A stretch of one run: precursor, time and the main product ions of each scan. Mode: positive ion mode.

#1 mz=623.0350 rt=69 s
540.008 100
623.030 63
477.992 29
558.023 22
393.970 16

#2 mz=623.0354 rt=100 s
623.030 100
540.007 79
477.989 42
558.009 27
476.002 25
455.990 21

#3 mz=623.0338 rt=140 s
540.006 100
623.038 78
478.006 36

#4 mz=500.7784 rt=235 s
159.090 100
215.138 76
173.127 65
129.100 41
70.059 27
86.092 25
298.156 23
167.080 14
185.092 14
170.058 14
84.076 13
157.092 12
272.123 11
254.108 10
160.095 10
302.172 10
201.122 9
216.144 9
169.129 9
355.195 9
132.078 8
400.221 8
299.160 7
486.255 7
174.131 6
315.179 6
270.160 6
71.063 5
130.061 5
141.102 5
130.101 5
340.173 5
428.214 5
171.114 5
187.087 4
313.188 4

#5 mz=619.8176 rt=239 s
129.100 100
173.128 65
540.003 39
200.137 36
240.136 32
84.076 31
133.058 30
213.087 24
477.984 24
86.091 24
241.132 19
342.132 18
244.089 18
337.149 17
120.077 17
393.967 15
201.124 15
470.215 15
187.074 14
457.233 13
217.085 13
541.012 12
227.064 12
586.321 12
102.050 11
183.145 11
185.166 11
471.237 11
471.298 11
159.075 11
230.113 10
231.094 10
345.138 10
70.060 10
155.113 10
386.212 10

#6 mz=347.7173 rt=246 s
223.155 100
110.067 96
251.149 90
86.092 72
178.135 30
344.174 30
252.151 26
302.164 18
233.138 16
132.097 15
138.064 13
299.149 10
224.154 9
303.166 9
242.151 9
316.176 9
345.177 9
250.167 9
166.054 8
234.129 7
111.070 7
268.176 6

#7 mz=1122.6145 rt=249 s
514.289 100
609.336 80
496.252 39
515.284 26
1122.613 25
610.341 23
795.463 23
328.160 20
396.223 17
592.310 17
906.508 17
214.119 17
497.259 13
627.375 13
298.179 12
217.118 11
304.153 11
581.340 11
212.106 10
283.139 9
796.460 7
611.343 7
907.508 7
564.320 7
479.225 6
579.349 6
468.265 6
495.284 5
425.209 5
878.520 5
628.378 5
819.464 5
294.108 5
506.288 5
215.123 4
593.311 4

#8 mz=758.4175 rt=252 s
187.107 100
86.092 13
188.110 13
288.161 11
201.084 10
357.144 7
70.060 7
270.146 7
173.090 7
72.077 6
84.077 5
452.220 5
589.286 5
300.152 4
157.061 4
383.232 4
185.164 3
527.318 3
571.273 3
289.154 3
428.253 3
215.139 3
271.143 3
375.156 3
173.131 3
389.175 3
642.370 3
153.100 3
288.128 3
600.379 3
157.128 3
171.111 3
460.249 3
470.223 2
558.301 2
628.361 2

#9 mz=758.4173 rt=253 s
187.107 100
201.086 17
86.092 16
288.158 13
188.107 9
300.153 7
288.118 7
72.075 7
70.060 7
173.091 6
215.139 6
741.453 6
84.076 6
460.245 5
213.152 5
230.148 4
589.273 4
428.254 4
527.319 4
416.219 4
371.198 4
628.375 3
102.050 3
530.305 3
357.150 3
458.259 3
558.325 3
544.308 3
155.087 3
346.182 3
381.200 3
482.214 3

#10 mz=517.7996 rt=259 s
120.078 100
173.127 87
201.086 45
201.122 39
129.100 39
102.051 34
84.040 34
84.076 28
86.092 25
177.101 16
228.172 11
90.050 11
300.194 10
155.081 9
361.228 9
242.150 9
499.326 8
228.137 8
185.126 8
231.149 8
370.246 8
72.075 6
121.081 6
481.316 6
174.128 6
299.211 6
103.053 6
202.090 6
205.099 5
157.131 5
489.319 5
182.127 5
202.125 5
398.242 4
282.182 4
500.326 4

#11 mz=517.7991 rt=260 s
173.127 100
120.078 94
201.086 58
129.099 51
201.122 43
84.076 39
102.051 39
86.092 37
84.039 28
228.174 26
90.050 21
121.081 18
242.149 16
499.325 12
177.101 11
155.080 10
228.134 10
141.102 10
185.127 10
182.128 8
404.234 8
300.196 8
174.125 8
202.083 7
85.043 7
202.126 7
370.249 7
213.127 7
489.333 7
157.128 7
486.314 7
361.232 6
341.224 6
398.242 6
203.154 6
470.313 5

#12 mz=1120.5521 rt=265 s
628.330 100
380.146 43
497.237 41
629.334 39
398.170 34
1120.549 22
890.392 21
399.173 17
493.229 16
741.421 16
251.104 16
989.455 13
381.152 11
610.317 11
891.393 9
742.411 9
223.105 8
498.237 8
613.314 8
287.135 7
383.206 7
873.368 6
479.222 6
370.168 6
874.332 6
285.155 6
592.294 6
243.139 6
762.332 6
481.215 6
630.331 5
511.254 5

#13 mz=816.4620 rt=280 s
272.176 100
315.168 44
297.156 34
300.173 32
428.252 29
159.091 27
614.333 23
501.243 23
86.092 21
400.255 20
483.240 19
816.460 18
596.323 17
473.253 17
187.084 17
287.170 17
410.242 16
586.342 15
255.149 14
340.238 13
269.160 13
200.143 12
170.059 12
383.239 11
568.323 11
727.411 10
429.258 9
184.071 9
484.235 9
273.180 9
227.170 9
370.157 9
382.241 9
203.143 9
517.296 9
258.140 9

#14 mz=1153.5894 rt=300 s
472.240 100
486.232 24
668.360 24
473.245 21
169.132 16
458.240 13
262.103 11
669.361 10
373.152 8
326.174 7
654.367 5
584.294 5
682.347 4
487.229 4
583.289 4
522.300 4
183.148 4

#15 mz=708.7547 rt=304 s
86.092 100
129.099 93
229.118 45
186.121 36
342.203 35
228.135 35
404.251 18
299.208 18
201.124 17
313.224 15
341.218 15
285.192 15
242.186 14
84.076 14
398.283 13
200.138 13
625.399 12
699.345 11
199.180 10
171.109 9
187.124 9
269.124 8
553.241 7
227.175 7
267.184 7
343.206 7
571.247 7
219.132 7
74.056 7
457.203 7
455.286 6
285.164 6
370.247 6
656.333 6
684.326 6
371.179 6

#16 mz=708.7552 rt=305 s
86.092 100
129.099 87
186.123 40
228.134 35
342.206 31
229.119 26
84.075 23
625.404 23
684.330 16
201.125 15
404.249 13
267.183 13
313.218 13
699.342 13
517.337 13
341.222 12
219.131 12
656.337 12
347.230 10
285.193 10
299.208 10
455.285 10
242.187 9
143.117 9
227.176 9
571.245 9
426.301 8
577.322 8
171.113 7
199.179 7
183.112 7
343.212 7
639.427 6
228.171 6
287.168 6
314.213 6

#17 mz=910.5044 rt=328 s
229.154 100
169.132 73
373.152 60
486.235 56
458.240 42
316.131 23
86.091 20
487.240 18
374.156 16
583.285 13
459.244 12
230.159 11
70.060 10
425.279 10
345.159 8
654.361 6
346.159 6
288.136 5
488.249 5
682.359 5
317.133 5
683.370 4
197.126 4
259.107 4
169.096 3
458.298 3
310.208 3
460.245 3
584.295 3
170.134 3
251.138 3

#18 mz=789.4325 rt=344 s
229.155 100
373.150 35
537.267 24
230.157 23
86.090 23
326.171 23
316.130 22
555.277 20
458.239 20
259.109 18
169.132 17
454.228 13
486.238 12
650.362 11
668.355 9
70.061 9
374.155 9
211.148 8
327.134 8
317.135 8
183.146 7
288.135 7
459.239 7
197.130 7
231.113 6
522.288 6
651.359 6
345.143 6
640.375 5
120.076 5
765.419 5
294.180 5
751.406 5
538.255 5
231.163 5
212.141 5

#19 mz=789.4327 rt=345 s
229.154 100
373.153 45
316.130 31
169.131 26
537.266 20
259.107 20
230.158 19
326.171 18
70.059 18
343.200 16
327.127 16
288.134 14
486.229 13
538.268 13
317.136 12
555.274 12
458.244 12
650.347 11
454.231 11
86.093 11
183.148 10
197.124 10
668.361 8
374.157 8
231.114 8
440.216 7
244.090 7
346.151 7
345.150 7
211.142 7
487.239 6
733.392 6
669.365 6
325.185 5
407.264 5
539.328 5

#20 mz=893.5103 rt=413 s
229.154 100
86.092 45
357.178 15
230.157 14
243.134 13
70.060 12
202.080 12
640.362 9
284.198 9
400.249 8
470.260 8
311.171 8
315.165 8
228.133 8
285.160 7
485.276 7
358.209 7
437.193 7
342.237 7
287.177 7
242.156 7
171.112 7
398.248 6
356.220 6
244.084 6
785.412 6
386.203 6
123.037 6
428.253 6
137.058 5
753.438 5
143.118 5
368.185 5
579.309 5
341.191 5
483.329 5

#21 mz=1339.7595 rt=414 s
229.153 100
640.366 19
230.159 15
357.177 13
499.288 12
342.237 12
470.259 11
1225.690 9
456.286 8
698.403 7
868.518 6
600.337 6
1226.188 6
898.502 6
343.242 6
585.329 6
753.453 6
244.099 6
527.297 6
1225.201 5
471.266 5
714.379 5
699.414 4
785.437 4
786.415 4
398.243 4
358.182 4
623.325 4
428.259 4
881.470 4
586.322 3
612.371 3
1217.671 3
284.201 3
840.473 3
1067.611 3

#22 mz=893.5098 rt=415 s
229.154 100
86.092 31
171.112 17
230.157 14
70.060 14
299.171 11
470.259 11
357.178 10
143.116 10
285.158 9
284.197 8
640.358 8
485.276 8
499.292 8
243.133 8
785.417 7
578.798 7
481.278 6
183.111 6
315.168 6
398.243 6
510.256 6
211.179 6
400.257 6
228.130 6
240.132 6
413.242 6
310.215 6
428.265 6
386.203 5
786.417 5
544.272 5
259.104 5
287.174 5
623.335 5
728.401 5

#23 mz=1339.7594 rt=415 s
229.155 100
230.158 18
342.240 15
357.177 14
640.372 13
898.495 9
470.264 9
1225.685 7
456.275 7
1225.182 7
698.411 7
585.326 6
982.587 6
583.334 5
471.291 5
785.411 5
641.350 5
329.180 5
985.525 4
991.065 4
386.207 4
981.586 4
527.294 4
86.093 4

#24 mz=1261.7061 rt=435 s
229.155 100
609.336 60
496.253 27
610.339 14
328.162 12
640.375 10
581.340 10
357.177 10
593.319 9
396.227 9
230.154 9
592.307 8
342.237 7
611.341 7
906.487 6
1068.602 6
498.243 6
283.148 5

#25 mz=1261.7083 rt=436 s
229.154 100
609.338 48
496.250 15
610.335 15
640.372 12
328.159 11
581.338 9
592.314 9
230.160 9
906.504 7
214.118 7
396.221 7
819.478 7
357.177 6
641.363 5
342.238 5
611.341 4
497.251 4
283.139 4
425.215 4
698.417 4
598.358 4
457.296 4
215.122 3
583.349 3
471.265 3
1181.718 3
70.063 3
169.091 3
398.227 3
212.100 3
470.258 3
945.514 3
907.515 3
186.118 3
711.453 3

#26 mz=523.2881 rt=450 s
184.072 100
104.103 30
124.998 16
185.073 14
520.339 9
209.074 7
86.093 6
337.271 6
251.119 5
280.124 5
193.083 5
339.293 4
265.139 4
293.141 4

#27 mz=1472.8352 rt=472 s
609.334 100
610.339 26
496.254 25
214.117 12
404.252 11
592.304 11
581.332 9
819.473 9
328.159 8
770.942 8
396.218 7
611.339 7
771.436 7
593.312 7
517.334 6
1067.614 5
908.512 5
907.505 5

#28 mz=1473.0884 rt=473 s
609.337 100
610.340 42
496.251 39
328.169 21
592.308 15
214.118 14
497.254 11
396.223 10
770.942 10
581.336 9
819.488 9
907.510 9
593.316 8
906.506 7
771.435 7
215.122 6
611.312 6
820.471 5
834.961 5
186.125 5
468.257 5
510.260 4

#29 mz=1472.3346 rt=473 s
609.339 100
610.339 29
496.250 21
611.330 14
328.164 13
497.253 13
592.307 11
770.932 8
581.338 8
282.173 8
413.304 7
212.105 7
214.112 7
771.447 7
396.220 6
582.330 6
906.505 6
372.197 5

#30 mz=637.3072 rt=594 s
581.243 100
393.086 62
337.026 58
525.181 48
637.308 28
582.246 27
526.185 16
123.039 15
469.117 14
209.078 13
394.092 11
147.115 11
239.044 11
338.029 10
351.176 9
323.148 8
123.079 8
369.194 8
183.064 7
179.066 7
223.095 7
265.101 6
251.122 6
163.014 6
245.113 6
237.112 6
365.159 6
297.133 5
191.071 5
153.054 5
221.116 5
275.165 5
279.125 5
379.176 5
235.093 5
181.082 5

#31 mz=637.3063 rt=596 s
581.245 100
393.089 66
337.025 65
525.180 41
582.247 30
637.305 19
147.115 16
526.184 15
239.045 10
469.119 9
394.091 8
338.027 8
583.252 5
83.045 5
123.040 5
295.113 5
137.053 4
527.192 4
351.172 4
260.988 3
123.078 3
251.121 3
449.147 3
295.152 3
279.116 3
255.118 3
179.067 3
193.081 3
138.061 3
283.110 3
235.134 2
337.171 2
189.161 2
227.041 2
323.151 2
323.189 2

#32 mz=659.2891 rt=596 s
659.289 100
195.095 10
137.056 10
181.084 8
163.073 7
341.159 6
279.125 6
255.122 6
95.081 6
209.080 6
267.119 6
583.244 6
253.107 6
329.165 6
123.039 6
295.149 5
165.050 5
207.099 5

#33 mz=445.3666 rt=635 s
445.366 100
123.040 12
97.060 7
443.347 6
181.081 6
429.184 5
167.072 5

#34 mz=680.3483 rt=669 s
643.293 100
509.187 26
644.296 24
279.114 13
223.052 11
453.119 9
565.248 9
335.176 9
123.038 8
510.189 8
621.312 6
193.083 4
271.209 3
237.108 3
622.320 3
137.053 3
183.061 3
295.115 2
283.113 2
323.144 2
241.062 2

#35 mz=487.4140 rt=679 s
487.413 100
123.041 10
485.394 9
137.056 5
121.101 5
197.081 4
181.082 4
193.119 4
239.085 4
95.084 3
268.127 3
283.112 3
279.119 3
195.095 3
267.125 3

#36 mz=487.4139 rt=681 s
487.414 100
123.038 19
181.084 13
485.401 10
179.107 8
221.113 7
165.050 7
267.119 7
195.097 7
193.086 6
125.017 5
123.115 5
95.082 5
183.067 5
485.276 5
235.127 5
351.211 5
361.166 5
431.348 5

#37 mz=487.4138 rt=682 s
487.414 100
485.392 10
239.128 10
123.039 9
209.079 8
197.076 6
255.116 6
181.084 5
223.093 5
221.118 4
97.053 4
167.101 4
297.135 4

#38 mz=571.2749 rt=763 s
123.038 100
313.163 51
181.083 49
193.082 46
569.484 43
255.123 42
197.079 41
251.125 34
223.094 32
329.157 31
121.061 30
195.100 30
209.079 30
253.142 25
569.309 25
137.057 25
237.113 23
267.116 23
211.092 23
197.114 20
249.110 20
325.157 20
279.121 19
163.071 19
253.102 19
341.148 19
183.061 17
139.069 17
295.123 17
309.163 17
309.131 16
343.171 16
179.106 16
295.158 16
311.144 16
439.231 16

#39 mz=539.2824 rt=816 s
282.280 100
283.284 21
123.038 14
281.295 12
299.305 12
181.083 7
295.151 6
267.121 6
137.053 5
281.136 5
237.110 4
193.079 4
195.097 4
295.121 4
235.133 4
163.071 4
300.305 3
177.090 3
121.059 3
179.101 3
293.137 3
179.067 3
221.114 3
125.018 3
251.124 3
253.107 3
223.094 2
537.537 2
253.145 2
254.246 2
281.099 2
255.120 2
279.119 2
353.193 2
209.078 2
249.110 2

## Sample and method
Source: Homo sapiens
Mass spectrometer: maXis
Material: sputum
Clinical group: cystic fibrosis
Extract: ethyl acetate and methanol
Method: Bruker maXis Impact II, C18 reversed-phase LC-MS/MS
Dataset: Longitudinal CF Sputum Samples
Repository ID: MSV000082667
